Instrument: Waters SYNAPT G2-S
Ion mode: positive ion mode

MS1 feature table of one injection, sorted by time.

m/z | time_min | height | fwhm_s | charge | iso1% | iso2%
115.353 | 12.53 | 8.3e2 | 17 | - | - | -
182.663 | 12.53 | 8.0e2 | 9 | - | - | -
115.808 | 12.53 | 8.0e2 | 31 | - | - | -
182.921 | 12.53 | 7.9e2 | 9 | - | - | -
182.786 | 12.53 | 7.9e2 | 14 | - | - | -
182.830 | 12.53 | 7.5e2 | 24 | - | - | -
182.571 | 12.53 | 5.9e2 | 10 | - | - | -
283.866 | 12.53 | 5.1e2 | 10 | - | - | -
118.443 | 12.53 | 5.1e2 | 11 | - | - | -
116.428 | 12.53 | 4.3e2 | 8 | - | - | -
815.320 | 12.53 | 3.9e2 | 9 | - | - | -
115.850 | 12.55 | 1.3e3 | 21 | - | - | -
115.825 | 12.55 | 1.3e3 | 9 | - | - | -
115.781 | 12.55 | 1.3e3 | 16 | - | - | -
115.657 | 12.55 | 1.2e3 | 12 | - | - | -
115.813 | 12.55 | 1.2e3 | 16 | - | - | -
115.678 | 12.55 | 1.2e3 | 8 | - | - | -
182.694 | 12.55 | 1.1e3 | 17 | - | - | -
115.689 | 12.55 | 1.1e3 | 24 | - | - | -
115.804 | 12.55 | 9.8e2 | 19 | - | - | -
182.752 | 12.55 | 7.8e2 | 14 | - | - | -
182.985 | 12.55 | 7.7e2 | 17 | - | - | -
182.083 | 12.55 | 7.3e2 | 7 | - | - | -
182.070 | 12.55 | 7.2e2 | 22 | - | - | -
114.104 | 12.55 | 5.8e2 | 12 | - | - | -
115.518 | 12.55 | 5.4e2 | 20 | - | - | -
182.477 | 12.55 | 5.3e2 | 8 | - | - | -
116.336 | 12.55 | 5.0e2 | 9 | - | - | -
117.970 | 12.55 | 3.9e2 | 10 | - | - | -
115.764 | 12.57 | 1.4e3 | 13 | - | - | -
115.821 | 12.57 | 1.2e3 | 6 | - | - | -
182.647 | 12.57 | 1.1e3 | 10 | - | - | -
115.652 | 12.57 | 1.1e3 | 22 | - | - | -
182.672 | 12.57 | 1.0e3 | 17 | - | - | -
115.641 | 12.57 | 1.0e3 | 11 | - | - | -
115.927 | 12.57 | 9.6e2 | 8 | - | - | -
182.601 | 12.57 | 9.1e2 | 11 | - | - | -
182.745 | 12.57 | 8.6e2 | 21 | - | - | -
115.952 | 12.57 | 8.5e2 | 9 | - | - | -
182.181 | 12.57 | 8.5e2 | 11 | - | - | -
182.970 | 12.57 | 8.3e2 | 19 | - | - | -
115.277 | 12.57 | 7.7e2 | 12 | - | - | -
115.982 | 12.57 | 7.0e2 | 15 | - | - | -
115.470 | 12.57 | 6.4e2 | 16 | - | - | -
114.256 | 12.57 | 5.3e2 | 7 | - | - | -
183.047 | 12.57 | 5.1e2 | 13 | - | - | -
181.890 | 12.57 | 4.7e2 | 13 | - | - | -
115.546 | 12.57 | 4.2e2 | 6 | - | - | -
115.871 | 12.58 | 1.3e3 | 11 | - | - | -
182.639 | 12.58 | 1.2e3 | 5 | - | - | -
182.797 | 12.58 | 1.0e3 | 16 | - | - | -
182.617 | 12.58 | 1.0e3 | 15 | - | - | -
115.591 | 12.58 | 1.0e3 | 7 | - | - | -
182.869 | 12.58 | 1.0e3 | 6 | - | - | -
182.584 | 12.58 | 8.2e2 | 22 | - | - | -
114.019 | 12.58 | 7.1e2 | 12 | - | - | -
115.857 | 12.58 | 6.5e2 | 14 | - | - | -
115.510 | 12.58 | 6.3e2 | 27 | - | - | -
182.909 | 12.58 | 6.2e2 | 9 | - | - | -
182.735 | 12.58 | 6.1e2 | 18 | - | - | -
182.857 | 12.58 | 5.8e2 | 12 | - | - | -
118.281 | 12.58 | 5.8e2 | 10 | - | - | -
182.520 | 12.58 | 5.7e2 | 19 | - | - | -
180.456 | 12.58 | 5.6e2 | 8 | - | - | -
182.771 | 12.60 | 1.5e3 | 8 | - | - | -
115.818 | 12.60 | 1.4e3 | 14 | - | - | -
114.098 | 12.60 | 1.4e3 | 11 | - | - | -
182.589 | 12.60 | 1.2e3 | 20 | - | - | -
115.785 | 12.60 | 1.1e3 | 11 | - | - | -
182.612 | 12.60 | 7.8e2 | 20 | - | - | -
115.702 | 12.60 | 7.5e2 | 21 | - | - | -
114.112 | 12.60 | 6.1e2 | 13 | - | - | -
115.576 | 12.60 | 5.8e2 | 16 | - | - | -
182.041 | 12.60 | 5.6e2 | 11 | - | - | -
113.929 | 12.60 | 4.2e2 | 10 | - | - | -
116.732 | 12.60 | 3.8e2 | 11 | - | - | -
115.724 | 12.62 | 1.4e3 | 13 | - | - | -
182.757 | 12.62 | 1.3e3 | 14 | - | - | -
115.712 | 12.62 | 1.1e3 | 27 | - | - | -
115.615 | 12.62 | 7.6e2 | 13 | - | - | -
114.034 | 12.62 | 6.9e2 | 9 | - | - | -
114.170 | 12.62 | 6.7e2 | 12 | - | - | -
180.447 | 12.62 | 5.1e2 | 14 | - | - | -
186.253 | 12.62 | 4.5e2 | 12 | - | - | -
115.693 | 12.63 | 1.3e3 | 22 | - | - | -
114.151 | 12.63 | 9.3e2 | 9 | - | - | -
115.433 | 12.63 | 5.9e2 | 22 | - | - | -
180.318 | 12.63 | 5.3e2 | 10 | - | - | -
116.726 | 12.63 | 5.1e2 | 10 | - | - | -
116.784 | 12.63 | 4.9e2 | 15 | - | - | -
115.358 | 12.66 | 1.2e3 | 18 | - | - | -
114.090 | 12.66 | 7.5e2 | 6 | - | - | -
113.999 | 12.66 | 7.2e2 | 14 | - | - | -
182.062 | 12.66 | 7.0e2 | 7 | - | - | -
115.891 | 12.66 | 6.2e2 | 11 | - | - | -
115.829 | 12.66 | 6.1e2 | 31 | - | - | -
115.241 | 12.66 | 5.9e2 | 14 | - | - | -
115.342 | 12.66 | 5.3e2 | 16 | - | - | -
180.471 | 12.66 | 5.2e2 | 10 | - | - | -
180.491 | 12.66 | 3.9e2 | 10 | - | - | -
